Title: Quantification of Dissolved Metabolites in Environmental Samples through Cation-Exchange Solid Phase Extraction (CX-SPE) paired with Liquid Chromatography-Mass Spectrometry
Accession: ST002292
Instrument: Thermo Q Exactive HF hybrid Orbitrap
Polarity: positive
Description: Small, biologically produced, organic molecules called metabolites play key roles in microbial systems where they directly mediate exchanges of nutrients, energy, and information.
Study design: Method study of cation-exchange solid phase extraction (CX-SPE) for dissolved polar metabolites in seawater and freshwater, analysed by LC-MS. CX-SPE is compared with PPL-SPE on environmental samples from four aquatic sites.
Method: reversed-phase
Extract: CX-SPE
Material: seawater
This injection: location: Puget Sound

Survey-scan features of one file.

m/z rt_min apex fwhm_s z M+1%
102.533 4.14 1.4e5 3 - -
504.339 4.14 8.8e4 3 - -
481.263 4.15 2.1e5 5 1 24
225.160 4.15 1.9e5 3 1 12
459.281 4.15 9.0e4 4 - -
188.564 4.15 3.3e5 7 2 11
204.102 4.16 2.1e5 4 1 15
174.149 4.16 8.0e4 4 - -
156.138 4.17 1.7e5 4 - -
102.533 4.17 1.6e5 4 - -
155.107 4.19 1.6e5 5 - -
151.112 4.19 1.5e5 19 - -
154.123 4.20 7.3e4 5 - -
490.287 4.20 1.1e5 3 - -
145.065 4.20 9.4e4 15 - -
188.564 4.21 3.6e5 1 - -
206.118 4.21 1.2e5 4 - -
184.043 4.21 7.9e4 4 - -
169.122 4.21 1.4e5 19 - -
150.055 4.22 1.5e5 3 - -
231.567 4.22 3.6e5 3 - -
382.150 4.22 2.1e5 3 - -
405.135 4.22 1.6e5 3 - -
252.080 4.23 4.8e5 3 2 17
467.106 4.23 1.1e5 3 - -
102.533 4.24 1.9e5 4 - -
222.149 4.26 7.6e4 4 - -
107.086 4.27 1.6e5 19 - -
135.117 4.28 1.0e5 4 - -
185.117 4.28 9.4e4 11 - -
153.128 4.28 8.5e4 4 - -
149.060 4.28 8.0e4 10 - -
187.144 4.28 1.3e5 4 - -
171.138 4.28 8.9e4 4 - -
188.564 4.29 3.8e5 5 - -
316.064 4.29 2.8e5 3 1 19
143.107 4.29 1.1e5 10 - -
162.092 4.29 1.0e5 4 - -
102.533 4.30 1.8e5 3 - -
182.154 4.31 2.7e5 9 - -
115.958 4.31 8.8e4 185 - -
226.180 4.31 7.6e4 5 - -
183.102 4.31 1.5e5 5 - -
205.084 4.31 1.3e5 4 - -
200.128 4.31 1.1e5 4 - -
121.065 4.32 1.5e5 4 - -
172.133 4.34 1.2e5 4 - -
205.097 4.35 2.4e5 3 - -
102.533 4.35 1.7e5 2 - -
169.134 4.35 1.1e5 4 - -
124.112 4.35 8.7e4 4 - -
155.107 4.35 3.5e5 4 1 10
188.564 4.35 3.3e5 6 - -
207.088 4.36 3.0e5 2 1 10
206.082 4.37 1.9e5 4 - -
224.128 4.38 8.3e4 6 - -
246.170 4.38 7.1e4 3 - -
167.070 4.39 9.0e4 5 - -
102.533 4.41 2.0e5 3 - -
188.564 4.42 3.6e5 2 - -
225.149 4.45 9.3e4 3 - -
159.117 4.46 1.1e5 4 - -
150.055 4.46 6.7e4 3 - -
206.118 4.47 1.6e5 4 - -
105.034 4.48 9.3e4 5 - -
125.096 4.48 1.4e5 9 - -
520.334 4.50 1.6e5 4 1 27
144.138 4.52 4.1e5 5 1 9
370.075 4.52 1.7e5 3 1 28
216.096 4.52 1.6e5 39 - -
241.144 4.52 7.7e4 3 - -
188.564 4.52 3.4e5 9 - -
177.055 4.52 1.6e5 7 - -
155.107 4.54 1.6e5 5 - -
146.060 4.55 3.1e5 4 1 11
109.102 4.55 2.5e5 4 - -
213.146 4.55 1.0e5 4 - -
236.222 4.56 1.3e5 4 - -
534.313 4.56 8.5e4 2 - -
314.085 4.57 1.2e5 2 - -
102.533 4.57 2.3e5 18 - -
222.149 4.57 1.2e5 4 - -
252.067 4.60 2.6e5 4 1 12
196.059 4.60 9.0e4 3 - -
170.027 4.60 4.2e5 4 1 6
340.260 4.60 3.2e5 4 1 19
175.546 4.61 1.5e5 3 - -
385.318 4.61 7.6e4 3 - -
225.149 4.62 1.1e5 4 - -
288.160 4.62 8.4e4 65 - -
190.050 4.63 6.8e4 3 - -
166.123 4.63 8.7e4 6 - -
139.112 4.64 1.7e5 4 - -
157.122 4.64 1.3e5 3 - -
182.129 4.66 2.3e5 4 - -
180.102 4.66 4.3e5 4 1 11
161.060 4.67 1.5e5 4 - -
163.039 4.68 9.0e4 3 - -
212.074 4.68 4.2e5 4 1 11
210.059 4.68 3.4e5 5 1 10
276.913 4.68 8.0e4 55 - -
175.546 4.69 9.8e4 3 - -
197.117 4.70 2.9e5 3 1 9
150.092 4.70 1.6e5 7 - -
134.071 4.70 2.0e5 3 - -
242.175 4.70 6.9e4 4 - -
188.564 4.72 3.6e5 6 - -
206.081 4.72 8.5e4 6 - -
149.060 4.73 2.2e5 4 - -
121.029 4.73 2.1e5 3 - -
173.117 4.73 1.1e5 3 - -
138.055 4.73 8.5e4 6 - -
212.128 4.73 7.4e4 4 - -
109.102 4.73 2.7e5 4 - -
164.060 4.73 1.3e5 3 - -
257.186 4.73 6.8e4 4 - -
198.055 4.74 1.1e5 3 - -
190.050 4.75 2.4e5 3 1 11
155.107 4.75 2.1e5 8 - -
286.942 4.75 1.2e5 71 - -
148.076 4.76 2.0e5 5 - -
167.070 4.76 7.6e4 5 - -
166.080 4.77 1.3e5 3 - -
139.112 4.79 1.2e5 9 - -
216.160 4.79 2.5e5 3 1 16
157.122 4.79 9.7e4 9 - -
198.149 4.79 7.9e4 4 - -
161.060 4.80 1.3e5 4 - -
134.071 4.80 1.7e5 3 - -
342.080 4.81 2.2e5 3 1 23
138.995 4.81 8.4e4 76 - -
350.082 4.82 1.4e5 3 - -
163.076 4.83 1.3e5 6 - -
153.128 4.83 9.3e4 5 - -
123.117 4.83 1.2e5 17 - -
181.086 4.83 1.0e5 4 - -
147.044 4.84 8.1e4 4 - -
135.117 4.84 7.6e4 5 - -
107.086 4.85 2.1e5 15 - -
191.104 4.85 7.5e4 11 - -
190.050 4.87 1.7e5 3 - -
307.088 4.88 1.1e5 3 - -
564.360 4.88 7.2e4 19 - -
172.071 4.88 3.5e5 4 2 20
140.050 4.88 7.2e4 3 - -
266.061 4.89 1.5e5 4 - -
222.815 4.89 6.8e4 17 - -
111.021 4.89 3.9e5 87 - -
188.564 4.89 3.9e5 9 - -
301.102 4.89 3.4e5 4 1 16
163.579 4.89 2.1e5 4 - -
183.115 4.89 1.5e5 4 - -
153.051 4.89 9.1e4 4 - -
160.562 4.89 7.4e4 3 - -
175.117 4.89 7.3e4 3 - -
203.084 4.89 7.1e4 4 - -
200.076 4.90 3.7e5 2 2 22
220.589 4.90 3.0e5 3 2 30
148.552 4.90 2.1e5 3 - -
226.160 4.90 1.3e5 3 - -
283.065 4.90 9.7e4 4 - -
152.071 4.90 9.5e4 4 - -
237.083 4.90 3.3e5 3 2 21
440.171 4.90 2.9e5 3 1 35
296.052 4.90 2.3e5 4 - -
399.144 4.90 2.1e5 3 1 36
130.542 4.90 1.8e5 3 - -
216.096 4.90 1.8e5 14 - -
317.075 4.90 1.7e5 3 - -
143.066 4.90 1.6e5 3 - -
159.041 4.90 1.4e5 3 - -
342.129 4.90 1.4e5 4 - -
292.092 4.90 1.1e5 4 - -
617.186 4.90 9.1e4 3 - -
579.239 4.90 8.8e4 2 1 54
300.096 4.90 8.1e4 4 - -
264.048 4.90 7.2e4 4 - -
298.050 4.90 7.2e4 4 - -
305.075 4.90 6.6e4 4 - -
150.552 4.91 3.9e5 4 1 14
483.097 4.91 1.6e5 3 1 33
234.158 4.91 1.3e5 4 - -
123.097 4.91 1.2e5 4 - -
390.034 4.91 1.1e5 5 - -
179.090 4.91 7.0e4 4 - -
341.292 4.91 6.7e4 3 - -
172.146 4.91 2.8e5 4 1 10
137.112 4.91 1.7e5 4 - -
132.078 4.91 1.5e5 4 - -
222.816 4.91 8.6e4 6 - -
150.085 4.92 1.2e5 6 - -
166.592 4.92 7.8e4 4 - -
326.085 4.93 1.2e5 3 - -
141.051 4.93 2.1e5 280 - -
245.096 4.93 1.1e5 4 - -
250.051 4.94 2.8e5 4 1 11
274.202 4.94 1.3e5 3 - -
188.564 4.95 3.7e5 3 - -
174.538 4.95 1.2e5 4 - -
195.052 4.95 7.9e4 3 - -
